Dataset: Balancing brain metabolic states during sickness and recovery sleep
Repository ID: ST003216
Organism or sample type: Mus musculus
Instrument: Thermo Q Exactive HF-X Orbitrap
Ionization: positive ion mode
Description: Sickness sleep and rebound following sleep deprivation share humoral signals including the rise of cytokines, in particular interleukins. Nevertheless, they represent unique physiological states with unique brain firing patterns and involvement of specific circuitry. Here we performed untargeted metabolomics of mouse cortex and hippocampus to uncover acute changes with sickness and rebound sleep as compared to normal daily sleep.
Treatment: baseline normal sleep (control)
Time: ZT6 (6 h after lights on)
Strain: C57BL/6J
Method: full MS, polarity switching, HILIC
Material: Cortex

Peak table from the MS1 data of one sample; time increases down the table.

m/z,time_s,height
350.1203,459,3.5e5
102.0912,460,1.9e6
103.0388,460,1.2e6
250.0506,460,7.5e5
325.0344,460,3.7e5
167.0611,462,5.9e6
124.0867,462,5.2e6
212.0687,462,8.9e5
112.0867,462,7.7e5
101.0708,462,5.9e5
182.0853,462,3.9e5
133.0606,462,3.9e5
109.0647,462,3.6e5
102.0660,462,3.2e5
256.1651,462,3.1e5
269.0390,463,1.7e6
438.1579,463,1.3e6
212.1190,463,1.1e6
275.1343,463,8.8e5
430.1377,463,8.6e5
173.0207,463,6.0e5
219.1337,463,5.7e5
140.0106,463,5.1e5
369.2125,463,3.0e5
123.0439,464,5.5e6
191.1047,464,4.5e6
125.0506,464,3.1e6
91.0541,464,2.2e6
98.9840,464,1.9e6
121.0557,464,1.6e6
162.1235,464,1.0e6
95.0490,464,1.0e6
428.1308,464,1.0e6
93.0608,464,6.7e5
213.0919,464,6.3e5
162.0986,464,6.2e5
97.0557,464,6.0e5
162.7140,464,5.4e5
194.1123,464,5.3e5
393.1681,464,5.1e5
161.5138,464,4.9e5
285.0129,464,3.0e5
363.1543,464,2.9e5
130.0674,465,5.0e6
124.0868,465,3.9e6
119.0490,465,2.8e6
156.0741,465,2.2e6
147.0439,465,2.1e6
149.0506,465,1.6e6
162.1174,465,1.4e6
98.0776,465,1.2e6
172.1694,465,1.2e6
173.0808,465,1.2e6
84.0443,465,1.0e6
115.0865,465,9.3e5
101.0692,465,8.9e5
403.1955,465,8.0e5
144.0961,465,6.8e5
118.0649,465,6.6e5
373.1814,465,5.8e5
139.0856,465,4.7e5
395.1748,465,4.3e5
147.0763,465,4.3e5
375.1880,465,3.3e5
127.0758,466,2.1e6
162.1051,466,4.8e5
121.0646,466,4.7e5
182.0608,466,4.2e5
183.0780,466,2.9e5
130.0498,467,2.6e6
212.0893,467,1.3e6
213.0946,467,9.3e5
192.1131,467,4.8e5
192.1041,467,4.7e5
212.0774,467,3.3e5
191.1107,467,3.2e5
276.1437,468,3.8e6
166.0531,468,2.5e6
202.1799,468,1.1e6
279.1182,468,6.0e5
87.0440,468,5.2e5
344.0904,470,6.8e5
134.1174,470,6.6e5
146.1324,470,3.6e5
172.0669,471,4.7e6
234.0768,471,2.9e6
224.1278,471,2.7e6
168.0687,471,4.1e5
212.1129,471,3.1e5
148.0967,472,1.0e6
144.1018,473,5.7e5
262.1281,475,4.1e5
192.0501,476,3.7e6
130.1589,476,1.6e6
217.1544,476,8.9e5
129.0908,476,5.6e5
391.9599,476,2.9e5
205.0681,479,4.6e6
183.0862,479,3.6e6
246.1444,479,9.5e5
100.0756,479,8.8e5
200.1126,479,8.1e5
129.0545,479,7.9e5
111.0440,479,4.9e5
165.0756,479,4.7e5
400.1320,479,3.3e5
304.0861,479,2.9e5
90.0913,480,1.0e6
73.0759,480,5.1e5
378.1499,480,4.6e5
147.0650,480,3.2e5
282.1192,481,5.6e6
248.1125,481,1.5e6
83.0603,481,9.7e5
212.1018,481,8.6e5
150.0774,481,6.6e5
195.1226,481,3.7e5
70.0651,481,3.6e5
180.0865,482,1.2e6
220.1904,482,5.3e5
272.1336,482,4.2e5
358.1701,482,3.9e5
277.0890,482,3.1e5
124.0869,483,4.6e6
112.0868,483,5.4e5
122.0841,483,4.1e5
350.1010,484,8.2e5
413.1758,485,3.1e6
135.1014,485,2.8e6
348.0686,485,1.6e6
121.0283,485,1.3e6
256.0812,485,1.0e6
197.0444,485,6.2e5
151.0389,485,4.0e5
414.0862,485,3.2e5
232.0812,485,3.1e5
167.0338,485,3.1e5
77.5268,485,3.0e5
203.1388,485,3.0e5
322.1062,486,2.6e6
641.2002,486,1.1e6
543.1821,486,7.2e5
214.0706,486,4.3e5
250.0918,486,3.8e5
196.0604,486,3.7e5
84.0807,486,2.9e5
314.0840,488,1.1e6
212.0893,488,9.8e5
112.0756,488,6.9e5
261.1189,488,5.1e5
395.1654,488,4.1e5
212.1113,489,3.9e5
86.0600,490,1.6e6
132.0654,490,6.4e5
229.1181,490,4.3e5
176.1280,490,3.6e5
265.0721,490,3.5e5
124.0868,491,4.7e6
170.0923,491,4.4e6
125.0709,491,2.5e6
144.9821,491,1.7e6
423.1821,491,9.6e5
146.9802,491,6.9e5
176.0916,492,1.6e6
203.0548,492,6.1e5
203.0523,493,3.3e5
120.0654,494,6.2e6
385.1281,494,4.7e6
90.0549,494,5.7e5
210.0608,496,2.7e6
174.0396,496,1.4e6
384.1492,496,3.0e5
192.0501,497,6.3e6
134.0810,497,2.0e6
148.0603,497,5.9e5
169.0494,497,4.6e5
231.0973,497,3.1e5
146.0447,497,3.1e5
177.0392,498,6.1e6
132.1018,498,4.8e6
176.9711,498,2.7e6
263.0733,498,2.2e6
130.0498,498,1.9e6
290.1341,498,1.9e6
193.9977,498,1.0e6
298.0391,498,8.4e5
187.0599,498,7.7e5
223.0810,498,6.3e5
120.0759,498,5.3e5
263.0021,498,5.0e5
376.0162,498,3.3e5
302.9943,498,3.1e5
205.0706,498,2.9e5
212.1196,499,1.1e6
364.1165,499,8.9e5
199.0211,499,7.0e5
198.9530,499,6.5e5
97.0283,499,6.1e5
170.0923,500,4.2e6
265.0848,500,1.9e6
